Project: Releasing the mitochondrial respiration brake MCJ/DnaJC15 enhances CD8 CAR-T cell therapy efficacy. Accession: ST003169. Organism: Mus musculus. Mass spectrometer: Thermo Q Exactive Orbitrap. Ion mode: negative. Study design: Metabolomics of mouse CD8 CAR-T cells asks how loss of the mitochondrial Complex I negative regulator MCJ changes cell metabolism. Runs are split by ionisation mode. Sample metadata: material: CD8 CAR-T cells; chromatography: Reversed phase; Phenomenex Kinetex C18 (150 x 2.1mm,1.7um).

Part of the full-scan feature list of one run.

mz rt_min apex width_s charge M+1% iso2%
267.160 2.62 5.9e4 5 - - -
80.975 2.62 5.9e4 2 - - -
327.233 2.63 2.4e5 3 - - -
883.534 2.63 2.1e5 16 - - -
389.288 2.63 1.6e5 3 - - -
419.320 2.63 1.1e5 29 - - -
515.282 2.63 1.1e5 17 - - -
283.228 2.63 1.0e5 2 - - -
341.196 2.63 9.2e4 3 - - -
520.305 2.63 9.0e4 14 - - -
727.548 2.63 8.1e4 3 - - -
239.093 2.63 7.9e4 5 - - -
441.304 2.63 7.2e4 5 - - -
598.371 2.63 6.3e4 2 - - -
587.339 2.63 3.9e5 32 - - -
239.202 2.63 2.1e5 3 - - -
858.521 2.63 1.5e5 7 - - -
534.354 2.63 1.3e5 2 - - -
786.493 2.63 1.3e5 13 - - -
114.020 2.63 1.0e5 14 - - -
539.326 2.63 9.9e4 20 - - -
399.252 2.63 8.7e4 12 - - -
303.160 2.63 6.5e4 2 - - -
100.946 2.64 1.7e5 45 - - -
569.497 2.64 1.1e5 4 - - -
300.263 2.64 9.4e4 18 - - -
538.387 2.64 7.8e4 3 - - -
501.398 2.64 6.3e4 2 - - -
127.948 2.64 8.8e4 10 - - -
205.123 2.64 8.5e4 2 - - -
181.051 2.64 8.0e4 5 - - -
327.254 2.64 6.3e4 3 - - -
405.286 2.64 6.2e4 5 - - -
171.139 2.64 9.2e4 5 - - -
277.051 2.64 8.9e4 4 - - -
249.078 2.65 1.1e5 3 - - -
313.129 2.65 6.4e4 5 - - -
213.015 2.65 7.8e4 9 - - -
375.317 2.66 8.1e4 2 - - -
207.106 2.66 1.3e5 2 - - -
799.549 2.66 9.1e4 5 - - -
131.035 2.66 8.6e4 7 - - -
160.038 2.67 1.0e5 28 - - -
241.217 2.67 3.9e5 4 - - -
180.034 2.67 3.2e5 79 - - -
571.513 2.67 1.8e5 2 - - -
374.301 2.67 1.5e5 5 - - -
837.512 2.67 1.4e5 4 - - -
373.307 2.67 1.2e5 3 - - -
808.477 2.67 1.2e5 21 - - -
827.491 2.67 1.1e5 9 - - -
199.098 2.67 1.1e5 14 - - -
761.581 2.67 9.6e4 2 - - -
117.933 2.67 9.4e4 4 - - -
904.518 2.67 9.0e4 8 - - -
160.911 2.67 8.1e4 8 - - -
716.524 2.67 8.0e4 2 - - -
726.420 2.67 7.6e4 3 - - -
445.336 2.67 7.5e4 4 - - -
653.459 2.67 7.5e4 4 - - -
615.360 2.67 7.3e4 2 - - -
239.093 2.67 7.1e4 2 - - -
821.647 2.67 6.9e4 3 - - -
91.004 2.67 6.9e4 2 - - -
163.040 2.67 5.9e4 4 - - -
811.496 2.68 2.3e5 28 - - -
828.503 2.68 2.1e5 21 - - -
341.270 2.68 1.9e5 6 - - -
97.328 2.68 1.8e5 6 - - -
305.216 2.68 1.5e5 9 - - -
173.082 2.68 1.3e5 35 - - -
389.288 2.68 1.2e5 1 - - -
294.135 2.68 1.0e5 2 - - -
155.002 2.68 9.7e4 18 - - -
117.056 2.68 9.4e4 12 - - -
536.406 2.68 9.0e4 5 - - -
551.363 2.68 8.6e4 9 - - -
830.591 2.68 8.5e4 4 - - -
466.311 2.68 8.1e4 3 - - -
207.012 2.68 8.0e4 20 - - -
600.367 2.68 7.7e4 7 - - -
217.108 2.68 7.5e4 6 - - -
257.139 2.68 9.4e4 13 - - -
83.025 2.68 6.3e4 2 - - -
372.304 2.69 3.7e5 6 - - -
375.277 2.69 2.1e5 3 - - -
375.309 2.69 1.9e5 3 - - -
134.047 2.69 1.7e5 4 - - -
602.456 2.69 1.3e5 6 - - -
171.066 2.69 1.1e5 25 - - -
247.134 2.69 9.6e4 8 - - -
143.035 2.69 7.4e4 9 - - -
211.134 2.69 7.2e4 4 - - -
73.029 2.69 7.2e4 3 - - -
641.591 2.69 4.8e5 8 1 46 -
312.299 2.69 3.1e5 8 - - -
396.348 2.69 2.0e5 5 - - -
822.537 2.69 9.5e4 11 - - -
522.390 2.69 8.2e4 2 - - -
139.040 2.69 8.0e4 7 - - -
751.548 2.69 1.1e5 13 - - -
469.284 2.69 8.1e4 7 - - -
241.057 2.69 7.5e4 3 - - -
532.300 2.69 7.5e4 1 - - -
585.361 2.69 7.1e4 4 - - -
587.355 2.69 6.5e4 5 - - -
810.493 2.70 5.1e5 29 - - -
441.263 2.70 3.3e5 37 - - -
367.269 2.70 2.2e5 14 - - -
481.313 2.70 4.0e5 32 - - -
834.493 2.70 1.3e5 23 - - -
863.512 2.70 1.0e5 3 - - -
365.250 2.70 9.3e4 6 - - -
168.989 2.70 9.0e4 19 - - -
273.134 2.70 8.0e4 4 - - -
787.531 2.70 7.8e4 9 - - -
171.139 2.70 7.0e4 2 - - -
629.475 2.70 6.5e4 2 - - -
187.134 2.70 6.4e4 4 - - -
124.007 2.70 5.8e4 2 - - -
78.986 2.71 8.1e4 2 - - -
207.106 2.71 1.4e5 3 - - -
249.078 2.72 8.3e4 2 - - -
231.087 2.72 7.9e4 9 - - -
803.564 2.72 7.3e4 4 - - -
633.528 2.73 9.2e4 2 - - -
628.339 2.73 8.0e4 5 - - -
451.325 2.73 7.3e4 1 - - -
303.233 2.73 5.3e5 3 1 21 -
465.085 2.73 2.7e5 5 1 39 58
688.142 2.73 1.5e5 8 - - -
699.516 2.73 1.1e5 21 - - -
813.511 2.73 1.1e5 3 - - -
263.165 2.73 9.5e4 11 - - -
818.591 2.73 8.8e4 2 - - -
305.176 2.73 7.1e4 3 - - -
393.313 2.73 7.0e4 1 - - -
135.043 2.73 6.9e4 2 - - -
241.145 2.73 6.7e4 1 - - -
285.134 2.73 6.4e4 3 - - -
701.594 2.73 2.3e5 3 1 58 -
375.327 2.73 2.2e5 6 - - -
97.328 2.73 1.6e5 1 - - -
277.144 2.73 1.0e5 4 - - -
169.051 2.73 9.9e4 6 - - -
735.519 2.73 8.7e4 6 - - -
181.051 2.73 7.5e4 9 - - -
694.394 2.73 6.9e4 2 - - -
269.249 2.73 6.1e4 2 - - -
135.945 2.74 2.3e5 19 - - -
689.138 2.74 2.2e5 6 1 43 -
747.565 2.74 9.6e4 14 - - -
112.955 2.74 7.7e4 2 - - -
160.937 2.74 1.0e5 8 - - -
946.529 2.74 7.1e4 7 - - -
482.316 2.74 6.2e4 2 - - -
367.322 2.75 1.3e5 5 - - -
421.226 2.75 6.1e4 4 - - -
771.518 2.75 4.1e5 12 - - -
687.141 2.75 2.7e5 8 - - -
836.508 2.75 2.5e5 21 - - -
66.010 2.75 9.3e4 11 - - -
516.127 2.75 9.1e4 2 - - -
321.211 2.75 8.3e4 6 - - -
822.537 2.75 8.1e4 2 - - -
389.283 2.75 7.5e4 2 - - -
442.266 2.75 7.2e4 2 - - -
697.170 2.75 7.1e4 5 - - -
725.532 2.75 7.0e4 8 - - -
283.068 2.75 6.6e4 4 - - -
222.125 2.75 6.2e4 5 - - -
743.543 2.75 5.9e4 2 - - -
697.357 2.76 2.6e5 23 1 47 -
375.309 2.76 1.9e5 4 - - -
97.328 2.76 1.6e5 1 - - -
185.028 2.76 1.6e5 9 - - -
341.196 2.76 9.7e4 7 - - -
297.134 2.76 9.2e4 9 - - -
147.066 2.76 8.9e4 23 - - -
571.326 2.76 8.5e4 7 - - -
576.331 2.76 8.0e4 5 - - -
714.160 2.76 7.9e4 6 - - -
365.280 2.76 7.0e4 6 - - -
73.030 2.76 6.8e4 4 - - -
581.365 2.76 6.0e4 2 - - -
372.294 2.76 2.6e5 2 - - -
421.332 2.76 1.0e5 4 - - -
376.330 2.76 7.1e4 3 - - -
329.249 2.77 1.2e5 2 - - -
79.030 2.77 9.4e4 5 - - -
904.518 2.77 9.0e4 3 - - -
829.507 2.77 8.9e4 15 - - -
617.482 2.77 7.8e4 15 - - -
834.527 2.77 5.9e4 3 - - -
335.236 2.77 5.8e4 3 - - -
128.035 2.77 2.6e5 31 - - -
515.127 2.77 1.8e5 6 - - -
330.292 2.77 1.5e5 27 - - -
466.310 2.77 7.1e4 3 - - -
913.504 2.77 6.8e4 5 - - -
213.113 2.77 6.8e4 2 - - -
78.986 2.77 6.4e4 3 - - -
561.132 2.77 6.3e4 5 - - -
394.333 2.78 2.8e5 5 1 37 -
804.575 2.78 9.6e4 7 - - -
830.591 2.78 9.0e4 4 - - -
306.201 2.78 7.9e4 2 - - -
267.144 2.78 7.2e4 6 - - -
839.556 2.78 7.0e4 4 - - -
229.144 2.78 5.8e4 4 - - -
772.522 2.78 2.2e5 9 - - -
727.610 2.78 8.9e4 2 - - -
375.314 2.78 7.7e4 2 - - -
711.185 2.78 7.4e4 2 - - -
375.277 2.79 2.3e5 4 - - -
761.581 2.79 9.9e4 11 - - -
137.024 2.79 9.3e4 33 - - -
139.040 2.79 8.3e4 4 - - -
421.148 2.79 7.6e4 7 - - -
516.128 2.79 7.4e4 2 - - -
249.078 2.79 7.3e4 5 - - -
273.098 2.79 6.6e4 5 - - -
98.395 2.79 5.9e4 4 - - -
533.352 2.79 2.8e5 10 - - -
207.106 2.79 1.6e5 1 - - -
93.824 2.79 9.8e4 3 - - -
161.046 2.79 9.6e4 22 - - -
135.043 2.79 8.6e4 6 - - -
217.108 2.79 7.2e4 2 - - -
291.200 2.80 4.8e5 81 1 25 -
626.383 2.80 1.8e5 4 - - -
812.508 2.80 1.8e5 14 - - -
443.260 2.80 1.3e5 21 - - -
532.300 2.80 9.4e4 4 - - -
854.518 2.80 9.4e4 16 - - -
818.591 2.80 7.9e4 4 - - -
169.051 2.80 7.5e4 1 - - -
803.563 2.80 7.3e4 5 - - -
315.181 2.80 6.7e4 2 - - -
227.093 2.80 6.1e4 2 - - -
473.385 2.80 4.9e5 45 - - -
397.332 2.80 2.1e5 6 - - -
199.007 2.80 1.4e5 14 - - -
575.148 2.80 1.1e5 4 - - -
850.487 2.80 1.1e5 3 - - -
365.249 2.80 1.0e5 5 - - -
596.348 2.80 9.9e4 11 - - -
115.076 2.80 9.2e4 3 - - -
160.937 2.80 9.1e4 8 - - -
213.015 2.80 9.0e4 17 - - -
375.269 2.80 8.5e4 7 - - -
592.326 2.80 7.5e4 3 - - -
159.943 2.80 6.9e4 4 - - -
726.420 2.80 6.4e4 6 - - -
111.045 2.80 6.4e4 1 - - -
213.077 2.80 5.8e4 2 - - -
843.486 2.80 5.8e4 4 - - -
222.125 2.81 8.0e4 2 - - -
93.824 2.81 9.5e4 2 - - -
389.340 2.81 6.7e4 2 - - -
735.518 2.81 6.2e4 3 - - -
68.996 2.82 1.4e5 18 - - -
179.035 2.82 1.3e5 2 - - -
793.537 2.82 8.8e4 2 - - -
858.521 2.82 8.6e4 5 - - -
539.326 2.82 8.4e4 8 - - -
337.205 2.82 6.7e4 6 - - -
155.002 2.82 8.1e4 6 - - -
183.066 2.82 6.6e4 4 - - -
571.112 2.82 1.3e5 4 - - -
365.280 2.82 8.9e4 3 - - -
394.299 2.82 7.8e4 5 - - -
91.004 2.82 6.6e4 2 - - -
369.268 2.83 1.0e5 10 - - -
247.134 2.83 8.5e4 11 - - -
371.138 2.83 7.9e4 3 - - -
199.061 2.83 6.3e4 4 - - -
86.000 2.83 9.0e4 9 - - -
573.109 2.83 6.3e4 1 - - -
213.113 2.83 5.9e4 4 - - -
785.516 2.84 7.2e4 9 - - -
112.955 2.84 7.1e4 8 - - -
572.113 2.84 7.0e4 2 - - -
634.373 2.84 6.3e4 3 - - -
279.233 2.84 6.2e5 3 1 23 -
461.364 2.84 2.4e5 7 1 36 -
375.309 2.84 1.7e5 5 - - -
411.348 2.84 1.4e5 3 - - -
133.992 2.84 1.1e5 16 - - -
93.824 2.84 8.2e4 7 - - -
538.377 2.84 6.6e4 2 - - -
313.239 2.84 6.0e4 2 - - -
375.277 2.85 2.3e5 2 - - -
367.269 2.85 2.0e5 8 - - -
609.528 2.85 2.0e5 3 - - -
724.529 2.85 1.8e5 17 - - -
884.537 2.85 8.8e4 4 - - -
823.549 2.85 8.8e4 2 - - -
127.948 2.85 8.4e4 11 - - -
391.289 2.85 7.9e4 4 - - -
666.399 2.85 7.3e4 2 - - -
653.387 2.85 6.4e4 3 - - -
862.509 2.85 1.3e5 9 - - -
110.976 2.85 1.2e5 21 - - -
759.501 2.85 8.5e4 9 - - -
726.420 2.85 8.4e4 2 - - -
764.158 2.85 6.5e4 1 - - -
385.100 2.85 6.4e4 6 - - -
499.338 2.85 6.1e4 4 - - -
389.293 2.86 4.4e5 8 - - -
155.035 2.86 9.4e4 3 - - -
795.519 2.86 7.4e4 2 - - -
227.015 2.86 6.4e4 9 - - -
103.004 2.86 1.5e5 51 - - -
300.263 2.86 8.5e4 5 - - -
91.004 2.86 7.7e4 2 - - -
257.139 2.86 6.9e4 5 - - -
497.340 2.87 1.6e5 5 - - -
241.057 2.87 7.5e4 5 - - -
249.078 2.87 7.3e4 2 - - -
367.243 2.87 7.1e4 2 - - -
301.121 2.87 6.9e4 3 - - -
766.540 2.87 1.5e5 19 - - -
503.127 2.87 1.4e5 12 - - -
816.576 2.87 1.3e5 27 - - -
727.548 2.87 1.0e5 19 - - -
257.103 2.87 9.3e4 14 - - -
145.087 2.87 6.8e4 3 - - -
592.326 2.87 6.3e4 6 - - -
327.164 2.87 5.9e4 2 - - -
830.591 2.87 5.9e4 3 - - -
389.292 2.87 4.0e5 8 1 23 -
326.077 2.87 3.2e5 6 - - -
251.060 2.87 2.5e5 7 - - -
327.075 2.87 2.5e5 6 - - -
207.106 2.87 1.5e5 3 - - -
664.383 2.87 9.0e4 9 - - -
863.512 2.87 6.8e4 10 - - -
743.523 2.87 6.3e4 3 - - -
365.246 2.88 1.5e5 4 - - -
213.077 2.88 6.0e4 3 - - -
103.040 2.88 1.6e5 41 - - -
117.933 2.89 6.9e4 4 - - -
421.227 2.89 6.8e4 5 - - -
261.985 2.89 6.7e4 5 - - -
203.093 2.89 6.1e4 2 - - -
584.112 2.89 5.9e4 5 - - -
761.160 2.89 1.5e5 5 1 65 -
343.089 2.89 1.4e5 7 - - -
365.249 2.89 1.2e5 5 - - -
593.141 2.89 8.5e4 4 - - -
818.591 2.89 8.4e4 6 - - -
79.030 2.89 7.5e4 4 - - -
239.092 2.89 7.4e4 8 - - -
82.972 2.89 6.6e4 2 - - -
870.513 2.90 1.0e5 3 - - -
429.213 2.90 9.8e4 5 - - -
794.498 2.90 8.3e4 14 - - -
171.139 2.90 8.2e4 5 - - -
746.507 2.90 7.6e4 4 - - -
153.092 2.90 6.7e4 6 - - -
240.077 2.90 6.3e4 3 - - -
810.529 2.91 7.5e4 10 - - -
367.215 2.91 6.1e4 5 - - -
327.082 2.91 6.1e4 2 - - -
571.513 2.91 6.2e5 6 1 43 -
248.582 2.91 2.8e5 3 - - -
207.106 2.91 1.8e5 4 - - -
585.109 2.91 8.9e4 6 - - -
185.118 2.91 8.9e4 24 - - -
155.035 2.91 7.6e4 2 - - -
297.135 2.91 7.3e4 7 - - -
115.076 2.91 6.5e4 8 - - -
138.020 2.91 6.4e4 12 - - -
764.523 2.91 6.3e4 3 - - -
459.351 2.91 6.2e4 5 - - -
784.477 2.91 6.0e4 4 - - -
792.531 2.91 5.9e4 5 - - -
689.138 2.91 1.2e5 8 - - -
135.042 2.91 6.7e4 4 - - -
199.061 2.91 6.1e4 4 - - -
375.278 2.92 1.9e5 4 - - -
97.328 2.92 1.4e5 2 - - -
237.099 2.92 1.1e5 18 - - -
213.150 2.92 6.8e4 11 - - -
167.035 2.92 6.5e4 4 - - -
229.067 2.92 5.9e4 5 - - -
261.985 2.92 1.4e5 2 - - -
299.150 2.92 8.5e4 13 - - -
249.153 2.92 8.3e4 33 - - -
229.145 2.92 6.6e4 2 - - -
111.045 2.92 6.5e4 1 - - -
583.112 2.93 1.3e5 7 - - -
269.249 2.93 8.3e4 8 - - -
201.113 2.93 7.3e4 19 - - -
140.986 2.93 7.0e4 10 - - -
844.607 2.93 6.2e4 4 - - -
95.976 2.93 6.1e4 2 - - -
145.087 2.93 5.9e4 2 - - -
305.249 2.93 9.3e4 3 - - -
